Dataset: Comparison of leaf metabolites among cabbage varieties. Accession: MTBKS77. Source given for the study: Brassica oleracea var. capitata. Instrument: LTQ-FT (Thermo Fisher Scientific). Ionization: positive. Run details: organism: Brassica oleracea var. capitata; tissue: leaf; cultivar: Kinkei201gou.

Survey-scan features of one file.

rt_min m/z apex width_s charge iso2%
51.45 1443.048 8.4e3 9 - -
51.48 308.000 4.3e4 19 - -
51.48 469.354 2.0e4 87 1 -
51.48 1146.755 1.5e4 30 - -
51.48 311.994 1.2e4 80 - -
51.48 1138.845 1.2e4 7 - -
51.48 1466.127 8.5e3 12 - -
51.48 1120.660 7.8e3 51 - -
51.51 309.998 3.9e4 9 - -
51.51 614.484 1.7e4 12 - -
51.51 1127.693 1.1e4 202 - -
51.51 874.584 9.4e3 11 - -
51.51 630.191 9.1e3 9 - -
51.54 850.252 2.5e4 21 - -
51.54 1089.520 1.4e4 11 - -
51.54 1439.023 1.2e4 23 - -
51.57 482.405 1.6e4 50 - -
51.57 871.551 1.4e4 57 - -
51.57 309.004 1.1e4 11 - -
51.57 1140.700 8.9e3 27 - -
51.57 1107.677 8.8e3 12 - -
51.57 1102.772 8.6e3 11 - -
51.57 796.595 8.6e3 12 - -
51.60 872.526 1.4e4 22 - -
51.60 925.273 9.6e3 19 - -
51.60 777.233 8.9e3 33 - -
51.60 379.047 8.7e3 82 - -
51.63 1037.781 2.0e4 50 - -
51.63 885.554 1.7e4 43 - -
51.63 811.402 1.5e4 17 - -
51.63 825.546 1.0e4 30 - -
51.63 573.487 1.0e4 16 - -
51.63 382.038 9.6e3 34 - -
51.66 1294.761 2.2e4 51 - -
51.66 378.018 1.5e4 10 - -
51.69 309.997 3.6e4 14 - -
51.69 1014.793 2.4e4 39 - -
51.69 776.234 1.8e4 92 - -
51.69 376.051 1.0e4 61 - -
51.71 1038.794 4.2e4 51 1 -
51.71 570.458 2.1e4 48 - -
51.71 724.454 1.1e4 12 - -
51.74 382.029 4.2e4 33 - -
51.74 380.022 2.8e4 154 - -
51.74 1140.584 1.2e4 30 - -
51.74 610.306 7.9e3 39 - -
51.77 381.036 5.7e4 302 - -
51.77 235.174 1.7e4 8 - -
51.77 1015.796 1.5e4 50 - -
51.77 595.471 1.3e4 12 - -
51.77 1139.616 8.1e3 15 - -
51.79 1090.520 8.0e3 14 - -
51.82 1036.777 2.8e4 55 - -
51.82 999.559 2.6e4 24 1 -
51.82 1139.699 1.5e4 13 - -
51.82 1445.404 1.4e4 17 - -
51.82 379.029 1.3e4 90 - -
51.82 235.186 1.3e4 175 - -
51.82 1125.763 1.2e4 78 - -
51.82 381.027 9.2e3 40 - -
51.85 1124.721 5.3e4 35 - -
51.85 625.458 1.3e4 16 - -
51.85 842.652 1.2e4 53 - -
51.85 657.265 1.1e4 28 - -
51.85 810.940 9.6e3 69 - -
51.85 376.017 8.6e3 16 - -
51.85 850.303 7.6e3 11 - -
51.87 843.676 6.3e4 48 - -
51.87 851.252 1.4e4 65 - -
51.87 1118.765 1.1e4 45 - -
51.87 768.313 1.1e4 14 - -
51.87 381.040 9.3e3 14 - -
51.90 1318.759 4.0e4 100 - -
51.90 392.288 3.3e4 26 - -
51.90 1320.774 1.1e4 16 - -
51.90 1107.675 1.1e4 38 - -
51.90 430.371 1.0e4 21 - -
51.90 843.628 9.0e3 41 - -
51.90 811.377 8.8e3 17 - -
51.90 1318.710 8.3e3 11 - -
51.92 526.431 1.6e4 37 - -
51.92 666.603 1.4e4 33 - -
51.92 269.813 1.2e4 13 - -
51.92 1088.520 1.1e4 16 - -
51.92 1372.383 1.1e4 29 - -
51.92 658.510 9.5e3 8 - -
51.95 308.001 5.3e4 26 - -
51.95 1315.740 3.4e4 87 1 -
51.95 641.271 1.6e4 57 - -
51.95 810.438 9.1e3 11 - -
51.95 1141.586 8.6e3 20 - -
51.98 615.499 5.9e4 40 1 -
51.98 957.635 5.1e4 31 - -
51.98 382.029 3.9e4 48 - -
51.98 309.998 3.6e4 16 - -
51.98 871.551 1.3e4 11 - -
51.98 704.209 1.1e4 13 - -
51.98 1084.519 8.4e3 21 - -
52.01 1317.755 4.9e4 115 - -
52.01 873.581 4.1e4 83 - -
52.01 716.523 1.7e4 42 - -
52.01 925.271 1.2e4 16 - -
52.01 1093.847 1.1e4 20 - -
52.01 871.622 1.1e4 63 - -
52.01 726.473 8.1e3 32 - -
52.03 844.679 2.1e4 37 - -
52.03 726.392 9.2e3 34 - -
52.03 235.187 7.5e3 16 - -
52.06 961.587 3.2e4 29 - -
52.06 777.552 2.1e4 18 - -
52.06 738.507 1.9e4 27 - -
52.06 1280.219 1.8e4 17 - -
52.06 802.560 1.5e4 35 - -
52.06 1140.573 1.5e4 41 - -
52.06 866.530 1.3e4 6 - -
52.06 1140.700 9.8e3 19 - -
52.06 778.231 9.7e3 24 - -
52.09 1293.757 2.7e4 100 - -
52.09 871.524 2.4e4 87 - -
52.09 629.194 2.2e4 35 - -
52.09 956.573 1.1e4 37 - -
52.09 843.657 1.1e4 26 - -
52.11 726.324 1.6e4 18 - -
52.11 958.638 1.6e4 26 - -
52.11 1089.521 1.4e4 18 - -
52.11 1444.401 1.4e4 36 - -
52.11 269.809 1.3e4 13 - -
52.11 541.280 1.3e4 27 - -
52.11 827.563 1.3e4 12 - -
52.11 359.740 1.2e4 12 - -
52.11 1088.522 9.9e3 19 - -
52.14 740.523 2.4e4 34 - -
52.14 1369.384 2.4e4 41 - -
52.14 1368.384 1.6e4 56 - -
52.14 818.914 1.3e4 12 - -
52.17 397.383 3.6e4 64 1 -
52.17 309.998 3.2e4 20 - -
52.17 962.589 1.8e4 24 - -
52.17 643.588 1.6e4 16 - -
52.20 625.276 2.1e4 77 - -
52.20 378.018 1.8e4 15 - -
52.20 1146.755 1.0e4 13 - -
52.23 726.327 1.6e4 21 - -
52.23 1134.748 1.5e4 71 - -
52.23 1383.398 1.4e4 14 1 -
52.23 842.627 1.4e4 60 - -
52.23 865.528 1.4e4 30 1 -
52.23 380.025 1.3e4 13 - -
52.23 377.049 1.2e4 46 - -
52.23 1101.770 9.5e3 28 1 -
52.25 702.214 3.9e4 117 1 -
52.25 874.584 1.1e4 21 - -
52.28 469.400 1.7e4 9 - -
52.28 555.175 1.4e4 15 - -
52.28 926.270 1.0e4 18 - -
52.30 1371.383 2.1e4 43 - -
52.30 352.321 1.5e4 12 - -
52.30 800.537 1.4e4 22 - -
52.33 1124.721 5.5e4 13 - -
52.33 1122.647 1.9e4 13 - -
52.33 1139.732 1.3e4 36 - -
52.33 864.654 1.1e4 15 - -
52.33 729.525 1.0e4 16 - -
52.35 584.423 1.4e4 14 - -
52.35 924.272 1.3e4 41 - -
52.35 223.475 1.2e4 10 - -
52.38 795.582 4.1e4 21 - -
52.38 799.535 2.9e4 26 - -
52.38 1495.834 2.1e4 96 - -
52.38 1385.828 2.1e4 19 1 -
52.38 810.400 2.0e4 34 - -
52.38 401.284 1.1e4 9 - -
52.40 1106.672 3.8e4 128 - -
52.40 1142.661 2.2e4 93 - -
52.40 379.034 1.9e4 11 - -
52.40 1139.699 1.8e4 36 - -
52.43 1114.730 1.1e4 13 - -
52.46 1123.795 1.8e4 20 - -
52.48 1216.568 4.4e4 35 - -
52.48 609.270 3.8e4 33 - -
52.48 997.571 3.4e4 30 - -
52.48 1123.533 3.0e4 80 - -
52.48 623.288 2.4e4 22 - -
52.48 1315.772 2.0e4 32 - -
52.51 609.320 2.2e4 22 - -
52.51 701.283 1.8e4 24 - -
52.54 608.244 3.7e4 27 - -
52.54 656.281 3.5e4 27 - -
52.54 841.467 3.0e4 18 - -
52.54 1213.672 1.8e4 21 1 -
52.54 842.697 8.6e3 21 - -
52.57 998.575 3.4e4 25 - -
52.57 724.340 3.0e4 16 - -
52.57 629.274 2.6e4 35 - -
52.57 607.357 1.9e4 11 - -
52.57 1291.772 1.5e4 18 - -
52.60 1217.571 2.0e4 25 - -
52.60 655.246 9.6e3 14 - -
52.63 639.283 3.5e4 22 - -
52.63 1125.657 3.2e4 16 - -
52.63 608.329 3.1e4 24 - -
52.63 606.285 2.8e4 27 - -
52.63 376.021 2.3e4 10 - -
52.63 645.248 2.2e4 14 - -
52.63 1139.622 1.9e4 19 - -
52.63 1213.405 1.7e4 21 1 -
52.63 376.051 1.4e4 49 - -
52.63 1215.637 9.3e3 19 - -
52.66 1316.778 2.1e4 16 - -
52.69 1215.560 5.0e4 33 - -
52.69 607.232 3.1e4 32 1 -
52.69 724.404 1.4e4 40 - -
52.69 1123.502 1.4e4 31 - -
52.69 724.309 9.9e3 17 - -
52.69 266.233 7.7e3 12 - -
52.69 843.653 7.4e3 12 - -
52.72 309.998 2.8e4 25 - -
52.75 725.347 1.4e4 33 - -
52.75 1124.799 1.4e4 10 - -
52.75 811.401 1.1e4 19 - -
52.78 816.658 4.3e4 41 1 -
52.78 1370.385 2.6e4 61 - -
52.78 1125.537 1.2e4 11 - -
52.78 727.337 9.2e3 25 - -
52.80 608.339 1.3e4 36 - -
52.83 397.383 2.3e4 11 - -
52.83 1021.769 1.7e4 28 - -
52.83 1123.794 1.6e4 33 - -
52.83 776.234 1.6e4 38 - -
52.83 710.485 1.3e4 11 - -
52.83 1123.432 8.7e3 10 - -
52.83 810.942 8.2e3 13 - -
52.86 1107.678 1.7e4 51 - -
52.88 724.336 1.7e4 19 - -
52.88 796.595 1.5e4 16 - -
52.88 1118.763 1.3e4 10 - -
52.88 666.604 1.2e4 21 - -
52.91 378.027 4.9e4 30 - -
52.91 378.018 1.8e4 19 - -
52.91 703.213 1.6e4 36 - -
52.91 643.588 1.2e4 24 - -
52.91 391.283 1.0e4 25 - -
52.94 376.021 2.3e4 21 - -
52.94 777.234 8.2e3 14 - -
52.94 628.172 7.7e3 16 - -
52.99 378.050 9.1e3 14 - -
53.01 818.414 2.1e4 16 - -
53.01 1218.780 1.7e4 19 - -
53.01 1088.522 1.3e4 14 - -
53.01 727.347 9.8e3 21 - -
53.04 397.383 2.1e4 29 - -
53.04 810.437 1.2e4 34 - -
53.07 309.997 2.2e4 8 - -
53.07 1371.383 1.6e4 40 - -
53.07 726.392 1.1e4 48 - -
53.09 493.117 4.5e4 37 - -
53.09 376.021 2.0e4 27 - -
53.09 810.399 1.9e4 19 - -
53.09 430.371 1.5e4 35 - -
53.09 1316.744 1.5e4 69 - -
53.09 1022.769 1.3e4 13 - -
53.09 818.916 1.2e4 16 - -
53.09 726.492 8.1e3 24 - -
53.12 236.179 1.8e4 35 - -
53.12 708.467 1.8e4 51 - -
53.12 729.447 1.6e4 46 - -
53.12 738.507 1.4e4 45 - -
53.12 379.047 8.8e3 21 - -
53.15 1369.386 1.9e4 32 - -
53.15 1444.406 1.2e4 26 - -
53.15 1038.794 1.2e4 45 - -
53.15 1383.400 1.1e4 14 - -
53.17 740.523 1.8e4 38 - -
53.20 728.367 2.0e4 40 - -
53.20 1019.752 1.4e4 42 - -
53.20 871.534 9.5e3 13 - -
53.20 1118.766 8.7e3 10 - -
53.23 707.464 3.2e4 141 - -
53.23 1124.536 2.1e4 76 - -
53.23 732.466 1.3e4 18 - -
53.23 1036.779 1.2e4 24 - -
53.23 266.232 1.1e4 27 - -
53.25 702.507 5.8e4 93 - -
53.25 1123.505 1.2e4 32 - -
53.25 1125.763 1.2e4 53 - -
53.25 470.357 9.7e3 18 - -
53.25 556.173 7.8e3 10 - -
53.25 726.299 7.4e3 34 - -
53.28 1126.690 5.7e4 254 - -
53.28 826.560 2.8e4 80 1 -
53.28 726.328 2.3e4 55 1 -
53.28 1139.577 1.9e4 147 1 -
53.28 1319.764 1.5e4 62 - -
53.28 1293.757 1.4e4 75 1 -
53.28 1372.382 1.2e4 45 - -
53.28 1164.653 1.0e4 18 - -
53.28 727.327 9.8e3 35 - -
53.28 724.456 8.2e3 18 - -
53.30 235.165 2.4e4 37 - -
53.33 495.114 5.2e4 113 - -
53.33 493.117 4.5e4 73 1 -
53.33 731.463 3.0e4 71 - -
53.36 309.998 2.7e4 27 - -
53.36 710.484 1.2e4 19 - -
53.39 1315.739 1.8e4 55 - -
53.39 583.414 9.2e3 15 - -
53.39 728.511 8.8e3 15 - -
53.41 811.921 2.3e4 57 - -
53.41 1101.633 7.9e3 34 - -
53.44 1317.755 2.8e4 101 - -
53.44 497.111 1.4e4 74 - -
53.44 926.270 1.3e4 6 - -
53.44 811.400 1.1e4 16 - -
53.44 852.249 1.0e4 23 - -
53.44 998.289 8.5e3 46 - -
53.47 871.552 1.3e4 27 - -
53.47 666.603 9.5e3 65 - -
53.47 1124.509 7.7e3 18 - -
53.49 607.303 3.1e4 16 - -
53.49 1384.400 1.1e4 29 - -
53.52 1318.758 2.3e4 93 - -
53.52 377.032 1.2e4 53 - -
53.52 1123.826 8.0e3 35 - -
53.55 728.523 1.9e4 39 - -
53.55 1140.575 1.3e4 53 - -
53.55 982.646 1.0e4 18 - -
53.55 1140.738 8.2e3 54 - -
53.57 818.915 1.7e4 20 - -
53.60 851.253 1.2e4 34 - -
53.60 1139.695 1.2e4 21 - -
53.60 643.587 1.1e4 42 - -
53.60 1382.397 9.0e3 13 - -
53.63 266.232 9.8e3 15 - -
53.66 716.523 1.4e4 11 - -
53.66 496.118 1.2e4 35 - -
53.66 825.546 7.4e3 13 - -
53.68 615.405 3.3e4 20 1 -
53.68 599.386 2.9e4 21 1 -
53.68 235.165 2.4e4 15 - -
53.68 359.753 1.2e4 10 - -
53.71 617.420 6.3e4 20 1 -
53.71 703.511 2.1e4 70 - -
53.71 686.484 1.2e4 20 - -
53.71 600.423 9.1e3 26 - -
53.74 308.000 3.3e4 8 - -
53.74 309.998 2.6e4 33 - -
53.74 378.018 1.5e4 13 - -
53.74 266.232 1.1e4 22 - -
53.76 1368.384 1.7e4 61 - -
53.76 1124.796 1.1e4 92 - -
53.79 1085.694 9.1e3 33 - -
53.79 724.463 8.3e3 25 - -
53.82 381.035 3.9e4 15 - -
53.82 726.328 1.8e4 60 - -
53.82 1385.406 1.1e4 12 - -
53.82 494.120 1.0e4 34 - -
53.82 1084.516 7.3e3 31 - -
53.85 628.499 1.9e4 25 - -
53.85 352.259 1.2e4 77 - -
53.85 1123.507 9.4e3 31 - -
53.85 747.437 9.2e3 45 - -
53.85 741.526 8.5e3 8 - -
53.88 1219.780 1.4e4 72 - -
53.90 609.301 1.4e4 15 - -
53.90 825.547 1.1e4 26 - -
53.90 1139.583 1.1e4 15 - -
53.90 729.526 1.0e4 25 - -
53.90 703.213 9.0e3 29 - -
53.93 818.413 1.4e4 14 - -
53.93 470.357 1.2e4 17 - -
53.96 584.473 1.5e4 27 - -
53.96 1384.404 8.9e3 14 - -
53.99 1443.401 1.1e4 25 - -
53.99 1114.729 9.2e3 7 - -
53.99 223.472 7.6e3 22 - -
54.02 382.029 2.8e4 10 - -
54.02 1164.653 1.2e4 32 - -
54.02 997.765 8.6e3 25 - -
54.02 777.234 8.5e3 35 - -
54.02 610.296 7.8e3 10 - -
54.04 308.000 3.1e4 7 - -
54.04 851.253 1.1e4 49 - -
54.07 539.626 1.3e4 37 - -
54.07 925.270 8.1e3 12 - -
54.10 612.208 1.1e4 49 - -
54.10 1383.399 1.0e4 42 - -
54.10 452.394 7.8e3 8 - -
54.13 726.474 1.0e4 95 - -
54.16 766.532 1.9e4 10 1 -
54.16 1139.617 1.4e4 12 - -
54.16 269.811 9.1e3 17 - -
54.19 382.029 2.5e4 7 - -
54.19 726.377 1.3e4 15 - -
54.19 1140.698 1.0e4 20 - -
54.21 1124.721 4.7e4 24 - -
54.21 771.503 2.6e4 20 1 -
54.21 540.447 1.5e4 24 - -
54.21 266.232 1.3e4 32 - -
54.21 607.303 1.1e4 19 1 -
54.24 587.467 4.1e4 23 1 -
